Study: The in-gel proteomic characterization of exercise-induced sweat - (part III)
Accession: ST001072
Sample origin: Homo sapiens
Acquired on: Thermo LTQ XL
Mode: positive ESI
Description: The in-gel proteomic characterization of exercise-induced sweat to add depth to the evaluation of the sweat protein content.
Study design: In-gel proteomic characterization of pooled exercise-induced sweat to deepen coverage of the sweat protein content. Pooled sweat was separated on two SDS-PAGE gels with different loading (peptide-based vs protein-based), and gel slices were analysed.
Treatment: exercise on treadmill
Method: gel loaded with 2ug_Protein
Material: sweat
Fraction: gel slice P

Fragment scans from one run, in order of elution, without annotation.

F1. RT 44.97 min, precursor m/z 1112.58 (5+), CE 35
m/z=958.82, h=438
m/z=1045.72, h=423
m/z=1053.24, h=973
m/z=1071.73, h=924
m/z=1196.46, h=707
m/z=1220.70, h=383
m/z=1225.16, h=1000
m/z=1253.31, h=550
m/z=1281.68, h=464
m/z=1437.67, h=506

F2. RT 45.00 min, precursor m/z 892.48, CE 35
m/z=729.85, h=204
m/z=838.01, h=248
m/z=838.89, h=185
m/z=854.58, h=403
m/z=857.07, h=1000
m/z=859.24, h=205
m/z=867.16, h=358
m/z=872.91, h=482
m/z=875.16, h=327
m/z=878.18, h=943

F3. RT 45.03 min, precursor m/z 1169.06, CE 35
m/z=858.02, h=412
m/z=968.87, h=897
m/z=1008.54, h=232
m/z=1017.41, h=361
m/z=1025.60, h=236
m/z=1046.07, h=628
m/z=1067.75, h=290
m/z=1088.66, h=438
m/z=1120.99, h=300
m/z=1153.19, h=1000

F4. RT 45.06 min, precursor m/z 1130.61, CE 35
m/z=979.15, h=116
m/z=1017.18, h=183
m/z=1017.90, h=161
m/z=1037.94, h=274
m/z=1085.62, h=181
m/z=1094.21, h=146
m/z=1098.54, h=389
m/z=1111.72, h=202
m/z=1114.49, h=1000
m/z=1116.79, h=126

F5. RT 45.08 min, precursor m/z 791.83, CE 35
m/z=602.65, h=87
m/z=635.53, h=86
m/z=656.85, h=77
m/z=678.73, h=129
m/z=692.45, h=207
m/z=721.41, h=100
m/z=735.90, h=1000
m/z=749.64, h=125
m/z=761.90, h=112
m/z=773.44, h=76

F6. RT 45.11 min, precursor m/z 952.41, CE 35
m/z=771.58, h=202
m/z=848.64, h=179
m/z=852.33, h=456
m/z=910.34, h=266
m/z=911.06, h=170
m/z=914.10, h=432
m/z=931.52, h=302
m/z=933.56, h=400
m/z=934.39, h=1000
m/z=938.20, h=415

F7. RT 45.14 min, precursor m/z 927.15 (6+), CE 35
m/z=758.47, h=446
m/z=858.56, h=504
m/z=880.00, h=1000
m/z=903.83, h=769
m/z=968.45, h=636
m/z=973.01, h=487
m/z=1144.25, h=460
m/z=1157.90, h=453
m/z=1196.77, h=491
m/z=1201.21, h=836

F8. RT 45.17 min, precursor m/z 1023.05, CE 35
m/z=781.96, h=179
m/z=782.56, h=247
m/z=857.85, h=336
m/z=939.62, h=150
m/z=964.54, h=229
m/z=968.82, h=1000
m/z=969.56, h=296
m/z=975.95, h=149
m/z=984.35, h=173
m/z=1001.30, h=281

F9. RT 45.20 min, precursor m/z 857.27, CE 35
m/z=678.81, h=103
m/z=682.72, h=147
m/z=683.38, h=198
m/z=771.53, h=97
m/z=808.01, h=99
m/z=815.44, h=156
m/z=817.69, h=1000
m/z=824.22, h=136
m/z=831.63, h=174
m/z=838.38, h=257

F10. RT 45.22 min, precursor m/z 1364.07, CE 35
m/z=857.83, h=228
m/z=1153.02, h=405
m/z=1172.59, h=934
m/z=1173.52, h=447
m/z=1230.51, h=643
m/z=1285.14, h=201
m/z=1285.91, h=402
m/z=1291.25, h=1000
m/z=1292.19, h=217
m/z=1323.99, h=289

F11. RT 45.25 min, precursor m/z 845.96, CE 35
m/z=654.40, h=318
m/z=775.42, h=67
m/z=802.17, h=94
m/z=803.26, h=1000
m/z=817.17, h=208
m/z=826.11, h=69
m/z=827.41, h=122
m/z=828.39, h=142
m/z=829.25, h=110
m/z=831.88, h=56

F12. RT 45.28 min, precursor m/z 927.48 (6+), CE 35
m/z=780.32, h=430
m/z=880.22, h=1000
m/z=882.44, h=398
m/z=903.90, h=904
m/z=911.33, h=432
m/z=968.38, h=412
m/z=972.90, h=417
m/z=1144.41, h=439
m/z=1157.88, h=512
m/z=1201.28, h=562

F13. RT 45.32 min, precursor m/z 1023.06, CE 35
m/z=782.25, h=418
m/z=857.76, h=312
m/z=915.37, h=218
m/z=922.93, h=239
m/z=943.70, h=332
m/z=964.33, h=374
m/z=968.65, h=1000
m/z=969.33, h=521
m/z=975.81, h=283
m/z=1001.75, h=235

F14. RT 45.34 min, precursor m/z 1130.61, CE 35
m/z=961.35, h=318
m/z=1002.48, h=213
m/z=1017.19, h=207
m/z=1085.62, h=355
m/z=1097.91, h=545
m/z=1098.64, h=201
m/z=1108.34, h=159
m/z=1110.18, h=213
m/z=1111.94, h=247
m/z=1114.60, h=1000

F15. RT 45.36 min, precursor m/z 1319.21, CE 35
m/z=1017.69, h=359
m/z=1037.88, h=735
m/z=1038.99, h=251
m/z=1201.14, h=640
m/z=1225.55, h=252
m/z=1269.10, h=306
m/z=1290.91, h=303
m/z=1294.28, h=320
m/z=1300.07, h=1000
m/z=1304.51, h=331

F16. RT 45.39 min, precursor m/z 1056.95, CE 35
m/z=872.23, h=281
m/z=891.08, h=354
m/z=1003.96, h=1000
m/z=1017.03, h=294
m/z=1020.97, h=703
m/z=1024.92, h=384
m/z=1032.19, h=433
m/z=1036.30, h=757
m/z=1038.63, h=402
m/z=1039.70, h=330

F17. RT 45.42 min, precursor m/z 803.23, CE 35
m/z=635.47, h=98
m/z=678.75, h=177
m/z=730.04, h=220
m/z=743.92, h=95
m/z=750.00, h=1000
m/z=761.83, h=136
m/z=763.93, h=150
m/z=784.71, h=104
m/z=785.58, h=99
m/z=786.50, h=109

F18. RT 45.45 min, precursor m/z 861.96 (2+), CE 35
m/z=695.51, h=1000
m/z=730.98, h=160
m/z=754.49, h=53
m/z=819.18, h=49
m/z=825.65, h=50
m/z=827.50, h=56
m/z=896.61, h=135
m/z=995.61, h=93
m/z=1066.80, h=44
m/z=1292.82, h=113

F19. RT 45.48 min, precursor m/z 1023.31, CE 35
m/z=782.28, h=416
m/z=857.98, h=283
m/z=922.41, h=160
m/z=938.95, h=176
m/z=968.95, h=1000
m/z=984.35, h=186
m/z=988.83, h=165
m/z=1001.16, h=262

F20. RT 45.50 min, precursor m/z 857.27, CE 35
m/z=678.97, h=160
m/z=683.07, h=266
m/z=724.18, h=219
m/z=815.66, h=149
m/z=817.65, h=1000
m/z=826.23, h=182
m/z=831.71, h=170
m/z=834.71, h=141
m/z=838.39, h=248
m/z=845.76, h=142

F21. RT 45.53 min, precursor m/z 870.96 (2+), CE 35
m/z=695.48, h=1000
m/z=703.93, h=359
m/z=731.02, h=324
m/z=827.49, h=194
m/z=833.67, h=256
m/z=852.90, h=373
m/z=853.54, h=210
m/z=854.55, h=206
m/z=952.63, h=216
m/z=953.88, h=286

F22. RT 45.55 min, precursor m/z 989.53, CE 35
m/z=901.35, h=308
m/z=949.73, h=261
m/z=952.92, h=491
m/z=954.06, h=194
m/z=957.51, h=254
m/z=958.85, h=262
m/z=961.29, h=851
m/z=973.13, h=344
m/z=974.30, h=259
m/z=975.39, h=1000

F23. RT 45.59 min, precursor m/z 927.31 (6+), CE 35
m/z=880.20, h=518
m/z=900.47, h=383
m/z=904.35, h=487
m/z=1129.89, h=437
m/z=1138.77, h=511
m/z=1144.48, h=369
m/z=1158.03, h=564
m/z=1179.72, h=466
m/z=1201.55, h=1000
m/z=1297.14, h=391

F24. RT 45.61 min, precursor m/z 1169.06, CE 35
m/z=782.29, h=396
m/z=857.85, h=414
m/z=968.96, h=1000
m/z=1017.26, h=610
m/z=1025.63, h=534
m/z=1046.12, h=529
m/z=1067.71, h=273
m/z=1088.88, h=394
m/z=1121.05, h=425
m/z=1153.18, h=802

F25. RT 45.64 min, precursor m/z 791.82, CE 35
m/z=619.48, h=70
m/z=635.57, h=115
m/z=656.65, h=57
m/z=678.60, h=80
m/z=692.59, h=241
m/z=735.89, h=1000
m/z=740.58, h=51
m/z=749.91, h=169
m/z=751.97, h=57
m/z=773.65, h=54

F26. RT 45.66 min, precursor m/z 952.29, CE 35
m/z=833.25, h=195
m/z=852.26, h=570
m/z=878.97, h=190
m/z=886.75, h=228
m/z=913.89, h=277
m/z=922.37, h=279
m/z=924.00, h=331
m/z=931.54, h=306
m/z=934.09, h=1000
m/z=934.82, h=268

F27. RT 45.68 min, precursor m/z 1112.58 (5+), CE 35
m/z=959.68, h=105
m/z=1053.53, h=233
m/z=1071.94, h=1000
m/z=1172.06, h=144
m/z=1196.49, h=208
m/z=1201.60, h=345
m/z=1225.31, h=294
m/z=1253.68, h=173
m/z=1259.43, h=102
m/z=1343.60, h=107

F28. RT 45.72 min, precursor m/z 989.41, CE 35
m/z=901.53, h=486
m/z=942.62, h=222
m/z=949.39, h=239
m/z=952.99, h=501
m/z=957.83, h=296
m/z=961.29, h=1000
m/z=971.88, h=224
m/z=973.08, h=343
m/z=975.45, h=842
m/z=977.48, h=224

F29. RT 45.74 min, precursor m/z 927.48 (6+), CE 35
m/z=758.54, h=443
m/z=780.29, h=437
m/z=880.27, h=726
m/z=903.97, h=575
m/z=968.50, h=406
m/z=973.03, h=405
m/z=1129.62, h=473
m/z=1144.53, h=553
m/z=1157.92, h=427
m/z=1201.37, h=1000

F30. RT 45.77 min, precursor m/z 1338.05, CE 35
m/z=953.34, h=293
m/z=1017.19, h=319
m/z=1094.12, h=459
m/z=1094.85, h=613
m/z=1169.95, h=324
m/z=1239.37, h=517
m/z=1300.26, h=373
m/z=1316.63, h=1000
